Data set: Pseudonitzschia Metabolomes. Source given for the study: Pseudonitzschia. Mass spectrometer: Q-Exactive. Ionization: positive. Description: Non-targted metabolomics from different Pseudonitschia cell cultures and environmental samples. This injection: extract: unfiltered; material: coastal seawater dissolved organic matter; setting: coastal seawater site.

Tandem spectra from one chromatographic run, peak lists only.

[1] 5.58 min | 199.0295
1. 78.9972 | 42
2. 97.0076 | 190
3. 106.9919 | 443
4. 125.0025 | 1000
5. 130.0078 | 21
6. 148.0185 | 32
7. 158.0029 | 458
8. 176.0134 | 259

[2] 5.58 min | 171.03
1. 78.9972 | 107
2. 97.0077 | 748
3. 102.0130 | 35
4. 120.0236 | 448
5. 130.0080 | 584
6. 148.0186 | 1000

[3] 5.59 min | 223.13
1. 145.1012 | 43
2. 149.0599 | 28
3. 150.9763 | 28
4. 159.1170 | 36
5. 163.1118 | 80
6. 165.0911 | 34
7. 166.9713 | 66
8. 167.0704 | 44
9. 178.9712 | 1000
10. 184.9816 | 27
11. 194.9661 | 170
12. 196.9818 | 40
13. 205.1224 | 95
14. 223.1330 | 260

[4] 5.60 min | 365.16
1. 93.0700 | 224
2. 145.1012 | 221
3. 171.1169 | 212
4. 185.1328 | 229
5. 241.1228 | 248
6. 255.1380 | 219
7. 259.1317 | 205
8. 287.1277 | 202
9. 301.1437 | 473
10. 319.1545 | 285
11. 329.1384 | 263
12. 347.1108 | 225
13. 347.1504 | 495
14. 365.1591 | 1000

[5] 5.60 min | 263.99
1. 173.0059 | 73
2. 178.9713 | 129
3. 194.9663 | 35
4. 222.9614 | 1000
5. 235.9928 | 45
6. 240.9717 | 243
7. 241.1047 | 61
8. 254.0031 | 24

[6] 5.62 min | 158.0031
1. 78.9972 | 130
2. 97.0076 | 455
3. 106.9919 | 546
4. 125.0024 | 1000
5. 148.0184 | 21
6. 158.0028 | 23

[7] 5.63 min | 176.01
1. 78.9972 | 50
2. 97.0077 | 258
3. 106.9920 | 392
4. 125.0025 | 1000
5. 130.0079 | 27
6. 148.0186 | 74
7. 158.0030 | 239
8. 166.0292 | 52
9. 176.0135 | 158

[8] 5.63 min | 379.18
1. 81.0701 | 306
2. 93.0700 | 306
3. 95.0493 | 312
4. 255.1383 | 297
5. 269.1538 | 308
6. 297.1487 | 289
7. 301.1444 | 261
8. 315.1238 | 275
9. 315.1589 | 533
10. 333.1706 | 365
11. 343.1546 | 456
12. 361.1265 | 402
13. 361.1654 | 604
14. 379.1750 | 1000

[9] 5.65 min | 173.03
1. 97.0077 | 29
2. 99.0033 | 112
3. 122.0193 | 656
4. 132.0036 | 203
5. 150.0143 | 1000
6. 173.0302 | 33

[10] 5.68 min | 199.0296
1. 78.9971 | 39
2. 97.0076 | 182
3. 106.9919 | 438
4. 125.0024 | 1000
5. 130.0078 | 22
6. 148.0185 | 30
7. 158.0029 | 455
8. 176.0133 | 262

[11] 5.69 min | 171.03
1. 78.9972 | 117
2. 83.0493 | 25
3. 97.0077 | 753
4. 102.0130 | 35
5. 111.0441 | 679
6. 120.0236 | 463
7. 125.0961 | 39
8. 130.0080 | 587
9. 148.0185 | 1000
10. 153.0911 | 271

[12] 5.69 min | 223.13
1. 145.1013 | 25
2. 149.0598 | 25
3. 150.9763 | 28
4. 163.1118 | 38
5. 166.9713 | 67
6. 167.0704 | 41
7. 176.9809 | 27
8. 178.9712 | 1000
9. 184.9817 | 24
10. 194.9662 | 168
11. 196.9818 | 42
12. 199.9967 | 25
13. 205.1224 | 64
14. 223.1329 | 138

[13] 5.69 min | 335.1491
1. 127.0394 | 179
2. 145.1012 | 135
3. 157.1013 | 143
4. 171.1164 | 148
5. 229.1226 | 200
6. 243.1372 | 193
7. 261.1113 | 151
8. 271.1333 | 264
9. 275.1282 | 138
10. 289.1437 | 219
11. 299.1275 | 154
12. 317.1390 | 278
13. 317.1754 | 205
14. 335.1479 | 1000

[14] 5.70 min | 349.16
1. 95.0493 | 760
2. 107.0857 | 438
3. 109.0648 | 492
4. 171.1169 | 453
5. 173.0963 | 500
6. 197.1327 | 459
7. 243.1384 | 459
8. 257.1524 | 498
9. 285.1217 | 981
10. 285.1497 | 696
11. 303.1595 | 632
12. 313.1439 | 476
13. 317.1489 | 726
14. 331.1545 | 1000

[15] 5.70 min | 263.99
1. 173.0059 | 77
2. 178.9714 | 129
3. 194.9663 | 33
4. 222.9614 | 1000
5. 235.9929 | 46
6. 240.9718 | 237
7. 241.1047 | 63
8. 254.0031 | 24
9. 263.9876 | 20

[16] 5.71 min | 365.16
1. 107.0854 | 197
2. 135.0808 | 187
3. 157.1013 | 201
4. 159.1172 | 202
5. 241.1229 | 245
6. 255.1383 | 231
7. 259.1323 | 192
8. 273.1488 | 205
9. 283.1325 | 231
10. 301.1436 | 314
11. 319.1548 | 267
12. 329.1384 | 278
13. 347.1500 | 508
14. 365.1588 | 1000

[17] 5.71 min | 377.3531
1. 83.0857 | 40
2. 84.0809 | 41
3. 86.0965 | 33
4. 95.0856 | 55
5. 107.0856 | 42
6. 109.1013 | 87
7. 133.1014 | 34
8. 139.1119 | 35
9. 140.1435 | 103
10. 147.1170 | 32
11. 157.1702 | 64
12. 306.2789 | 123
13. 360.3268 | 61
14. 377.3533 | 1000

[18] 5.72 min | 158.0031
1. 78.9971 | 124
2. 97.0075 | 439
3. 106.9918 | 543
4. 125.0024 | 1000
5. 158.0028 | 21

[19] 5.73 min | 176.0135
1. 78.9972 | 50
2. 97.0077 | 257
3. 106.9920 | 390
4. 125.0025 | 1000
5. 130.0079 | 28
6. 148.0185 | 76
7. 158.0030 | 232
8. 166.0291 | 56
9. 176.0135 | 158

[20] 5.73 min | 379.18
1. 107.0857 | 223
2. 119.0856 | 213
3. 131.0860 | 196
4. 145.1012 | 209
5. 157.1015 | 227
6. 213.1282 | 213
7. 255.1375 | 231
8. 269.1536 | 208
9. 297.1478 | 209
10. 315.1591 | 353
11. 343.1548 | 386
12. 361.1244 | 215
13. 361.1665 | 333
14. 379.1758 | 1000

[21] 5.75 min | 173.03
1. 97.0077 | 28
2. 99.0033 | 114
3. 122.0193 | 654
4. 132.0036 | 211
5. 150.0143 | 1000
6. 173.0302 | 33

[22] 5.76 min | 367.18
1. 107.0856 | 638
2. 109.0649 | 494
3. 114.0915 | 1000
4. 131.1180 | 927
5. 159.1173 | 495
6. 215.1066 | 534
7. 229.1220 | 498
8. 243.1385 | 514
9. 285.1487 | 550
10. 289.1437 | 503
11. 303.1592 | 737
12. 331.1543 | 605
13. 349.1274 | 763
14. 349.1655 | 790

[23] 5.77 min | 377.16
1. 81.0701 | 197
2. 84.0810 | 208
3. 93.0700 | 213
4. 105.0700 | 222
5. 107.0858 | 220
6. 109.1013 | 230
7. 119.0858 | 198
8. 140.1435 | 387
9. 145.1014 | 193
10. 313.1432 | 325
11. 331.1537 | 226
12. 359.1492 | 329
13. 359.1880 | 181
14. 377.1579 | 1000

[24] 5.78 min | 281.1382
1. 95.0492 | 157
2. 107.0857 | 201
3. 119.0856 | 168
4. 151.0757 | 165
5. 175.1121 | 221
6. 179.0705 | 220
7. 189.1274 | 176
8. 197.0811 | 292
9. 203.1070 | 169
10. 217.1228 | 201
11. 221.1170 | 273
12. 235.1329 | 197
13. 263.1283 | 460
14. 281.1372 | 1000

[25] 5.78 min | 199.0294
1. 78.9971 | 41
2. 97.0076 | 194
3. 106.9919 | 439
4. 125.0024 | 1000
5. 130.0077 | 23
6. 148.0184 | 34
7. 158.0028 | 471
8. 176.0133 | 263

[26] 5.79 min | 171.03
1. 78.9972 | 102
2. 97.0077 | 780
3. 102.0130 | 34
4. 111.0441 | 21
5. 120.0236 | 469
6. 130.0080 | 584
7. 148.0185 | 1000

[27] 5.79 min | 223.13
1. 150.9763 | 29
2. 163.1119 | 31
3. 166.9714 | 66
4. 167.0705 | 32
5. 176.9807 | 27
6. 178.9713 | 1000
7. 184.9818 | 25
8. 194.9662 | 164
9. 196.9818 | 43
10. 199.9967 | 26
11. 205.1224 | 51
12. 223.1330 | 105

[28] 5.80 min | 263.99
1. 173.0059 | 90
2. 178.9714 | 139
3. 194.9663 | 33
4. 222.9614 | 1000
5. 235.9928 | 44
6. 240.9718 | 240
7. 241.1047 | 70
8. 254.0033 | 30

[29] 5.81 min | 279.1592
1. 109.0650 | 105
2. 137.0599 | 373
3. 145.0861 | 271
4. 163.0757 | 132
5. 175.1121 | 192
6. 177.0914 | 113
7. 193.1227 | 188
8. 195.1018 | 111
9. 201.1276 | 113
10. 205.0862 | 96
11. 219.1382 | 144
12. 223.0967 | 114
13. 261.1487 | 182
14. 279.1592 | 1000

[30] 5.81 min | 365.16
1. 107.0856 | 234
2. 241.1227 | 244
3. 255.1378 | 238
4. 259.1328 | 245
5. 273.1489 | 260
6. 283.1333 | 289
7. 287.1279 | 233
8. 301.1438 | 472
9. 319.1544 | 324
10. 329.1382 | 282
11. 329.1754 | 268
12. 347.1500 | 533
13. 347.1873 | 284
14. 365.1585 | 1000

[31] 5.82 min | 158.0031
1. 78.9972 | 121
2. 97.0076 | 438
3. 106.9919 | 539
4. 125.0024 | 1000
5. 158.0029 | 21

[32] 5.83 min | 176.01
1. 78.9972 | 51
2. 97.0076 | 258
3. 106.9919 | 392
4. 125.0025 | 1000
5. 130.0078 | 31
6. 148.0185 | 82
7. 158.0030 | 233
8. 166.0291 | 58
9. 176.0134 | 155

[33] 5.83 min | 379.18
1. 95.0493 | 188
2. 109.0650 | 191
3. 119.0856 | 195
4. 145.1013 | 186
5. 159.1171 | 208
6. 227.1067 | 202
7. 255.1382 | 198
8. 269.1536 | 250
9. 297.1483 | 185
10. 315.1591 | 357
11. 333.1710 | 219
12. 343.1549 | 264
13. 361.1655 | 480
14. 379.1745 | 1000

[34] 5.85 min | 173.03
1. 97.0077 | 29
2. 99.0033 | 115
3. 122.0193 | 663
4. 132.0036 | 204
5. 150.0143 | 1000
6. 173.0301 | 32

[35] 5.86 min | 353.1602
1. 105.0699 | 286
2. 109.0650 | 345
3. 133.1013 | 362
4. 145.1014 | 294
5. 151.0757 | 334
6. 159.1171 | 355
7. 201.1275 | 294
8. 229.1223 | 407
9. 247.1328 | 295
10. 271.1335 | 292
11. 289.1439 | 579
12. 317.1383 | 474
13. 335.1504 | 606
14. 353.1580 | 1000

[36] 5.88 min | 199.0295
1. 78.9971 | 40
2. 97.0076 | 192
3. 106.9919 | 448
4. 125.0024 | 1000
5. 130.0077 | 21
6. 148.0184 | 34
7. 158.0029 | 479
8. 176.0133 | 263

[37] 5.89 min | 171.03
1. 78.9972 | 111
2. 97.0077 | 766
3. 102.0130 | 34
4. 120.0236 | 464
5. 130.0079 | 588
6. 148.0185 | 1000

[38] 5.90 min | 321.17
1. 145.1014 | 246
2. 157.1017 | 252
3. 159.1169 | 221
4. 171.1167 | 234
5. 173.0963 | 220
6. 215.1069 | 245
7. 215.1431 | 239
8. 257.1530 | 340
9. 261.1473 | 260
10. 275.1644 | 285
11. 285.1486 | 284
12. 303.1227 | 231
13. 303.1591 | 639
14. 321.1697 | 1000

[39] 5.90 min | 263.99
1. 173.0060 | 103
2. 178.9714 | 129
3. 194.9663 | 36
4. 222.9615 | 1000
5. 235.9929 | 45
6. 240.9719 | 236
7. 241.1048 | 84
8. 254.0034 | 30

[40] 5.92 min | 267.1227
1. 119.0856 | 190
2. 161.0963 | 206
3. 165.0913 | 180
4. 189.0915 | 214
5. 189.1275 | 178
6. 193.0500 | 175
7. 203.1067 | 168
8. 207.1016 | 306
9. 221.1173 | 230
10. 231.1017 | 163
11. 235.1325 | 173
12. 249.1125 | 1000
13. 249.1491 | 204
14. 267.1216 | 624

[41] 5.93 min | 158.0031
1. 78.9971 | 119
2. 97.0075 | 441
3. 106.9918 | 541
4. 125.0023 | 1000
5. 158.0028 | 21

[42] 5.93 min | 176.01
1. 78.9972 | 50
2. 97.0076 | 258
3. 106.9919 | 388
4. 125.0025 | 1000
5. 130.0078 | 28
6. 148.0185 | 78
7. 158.0030 | 240
8. 166.0291 | 56
9. 176.0134 | 157

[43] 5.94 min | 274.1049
1. 93.0699 | 24
2. 119.0856 | 23
3. 154.9950 | 35
4. 166.9720 | 22
5. 166.9953 | 894
6. 168.9747 | 131
7. 173.0059 | 264
8. 174.9845 | 33
9. 182.9902 | 1000
10. 190.0111 | 30
11. 194.9666 | 24
12. 206.0062 | 26
13. 251.0891 | 823
14. 274.1052 | 122

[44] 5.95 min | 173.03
1. 97.0077 | 31
2. 99.0033 | 113
3. 122.0193 | 654
4. 132.0036 | 208
5. 150.0142 | 1000
6. 173.0301 | 32

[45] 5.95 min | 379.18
1. 81.0701 | 514
2. 95.0493 | 463
3. 107.0856 | 503
4. 109.0649 | 471
5. 119.0857 | 482
6. 133.1014 | 582
7. 171.1171 | 544
8. 255.1382 | 537
9. 297.1469 | 540
10. 315.1575 | 780
11. 333.1686 | 575
12. 343.1524 | 667
13. 361.1643 | 1000
14. 361.2437 | 602

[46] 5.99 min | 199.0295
1. 78.9971 | 40
2. 97.0076 | 193
3. 106.9919 | 447
4. 125.0024 | 1000
5. 130.0078 | 23
6. 148.0184 | 33
7. 158.0029 | 458
8. 176.0133 | 258

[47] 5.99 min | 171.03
1. 78.9972 | 101
2. 97.0077 | 748
3. 102.0129 | 30
4. 120.0236 | 455
5. 130.0080 | 581
6. 148.0185 | 1000

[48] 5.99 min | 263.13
1. 105.0699 | 470
2. 119.0856 | 399
3. 124.0757 | 1000
4. 133.1015 | 384
5. 143.0855 | 535
6. 157.1012 | 592
7. 161.0963 | 499
8. 171.1174 | 483
9. 175.1118 | 452
10. 199.1118 | 597
11. 203.1062 | 736
12. 217.1223 | 985
13. 245.1160 | 582
14. 245.1530 | 524

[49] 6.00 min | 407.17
1. 86.0966 | 302
2. 95.0493 | 206
3. 109.0649 | 183
4. 119.0856 | 230
5. 121.0649 | 178
6. 157.1015 | 171
7. 213.1271 | 269
8. 343.1550 | 202
9. 361.1658 | 207
10. 371.1470 | 192
11. 371.1872 | 167
12. 389.1565 | 320
13. 389.1989 | 183
14. 407.1701 | 1000

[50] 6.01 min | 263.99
1. 173.0059 | 94
2. 178.9714 | 138
3. 194.9664 | 34
4. 222.9614 | 1000
5. 235.9929 | 46
6. 240.9718 | 240
7. 241.1048 | 87
8. 254.0033 | 26

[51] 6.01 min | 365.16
1. 133.1014 | 183
2. 154.0629 | 188
3. 157.1013 | 185
4. 206.1052 | 203
5. 273.1490 | 206
6. 287.1281 | 181
7. 301.1437 | 312
8. 319.1546 | 238
9. 323.0246 | 319
10. 329.1381 | 225
11. 329.1755 | 182
12. 347.1484 | 304
13. 347.1869 | 203
14. 365.1581 | 1000

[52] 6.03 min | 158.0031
1. 78.9972 | 126
2. 97.0076 | 449
3. 106.9919 | 529
4. 125.0024 | 1000
5. 148.0184 | 21
6. 158.0028 | 22

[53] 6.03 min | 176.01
1. 78.9972 | 49
2. 97.0077 | 260
3. 106.9920 | 392
4. 125.0025 | 1000
5. 130.0079 | 28
6. 148.0186 | 80
7. 158.0030 | 233
8. 166.0292 | 61
9. 176.0135 | 155

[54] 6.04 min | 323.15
1. 93.0701 | 199
2. 95.0494 | 204
3. 109.0649 | 224
4. 151.0755 | 212
5. 171.1170 | 202
6. 217.1230 | 199
7. 231.1383 | 280
8. 245.1169 | 199
9. 259.1333 | 233
10. 287.1281 | 202
11. 287.1647 | 207
12. 305.1385 | 333
13. 305.1750 | 256
14. 323.1480 | 1000

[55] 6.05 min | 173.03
1. 97.0077 | 29
2. 99.0033 | 116
3. 122.0193 | 649
4. 132.0036 | 202
5. 150.0143 | 1000
6. 173.0302 | 36

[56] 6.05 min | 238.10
1. 91.0543 | 41
2. 95.0856 | 77
3. 147.0234 | 72
4. 161.0391 | 22
5. 171.0598 | 22
6. 175.0549 | 41
7. 194.9659 | 32
8. 196.9609 | 156
9. 197.0754 | 126
10. 214.9727 | 182
11. 215.0864 | 1000
12. 233.0610 | 37
13. 233.0965 | 70
14. 238.1020 | 152

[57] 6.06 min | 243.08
1. 75.0444 | 134
2. 105.0701 | 125
3. 109.0649 | 107
4. 119.0857 | 144
5. 123.0807 | 140
6. 127.0754 | 123
7. 137.0601 | 174
8. 151.0753 | 180
9. 165.0914 | 158
10. 183.1017 | 126
11. 211.0971 | 114
12. 214.9729 | 170
13. 225.0713 | 158
14. 243.0808 | 1000

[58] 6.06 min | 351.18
1. 109.0649 | 313
2. 119.0858 | 311
3. 133.1014 | 278
4. 145.1017 | 286
5. 171.1171 | 299
6. 245.0920 | 660
7. 273.1490 | 295
8. 287.1286 | 319
9. 305.1376 | 312
10. 315.1587 | 392
11. 319.1255 | 341
12. 333.1329 | 435
13. 333.1697 | 557
14. 351.1797 | 1000

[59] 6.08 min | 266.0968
1. 95.0856 | 46
2. 139.0182 | 84
3. 175.0018 | 335
4. 194.9661 | 51
5. 196.9619 | 460
6. 199.0548 | 57
7. 214.9727 | 450
8. 215.0500 | 46
9. 222.9617 | 89
10. 224.9565 | 188
11. 225.0707 | 92
12. 242.9676 | 235
13. 243.0807 | 1000
14. 243.1014 | 142

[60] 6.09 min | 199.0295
1. 78.9972 | 36
2. 97.0076 | 183
3. 106.9919 | 439
4. 125.0025 | 1000
5. 130.0078 | 23
6. 148.0185 | 34
7. 158.0029 | 472
8. 176.0134 | 267
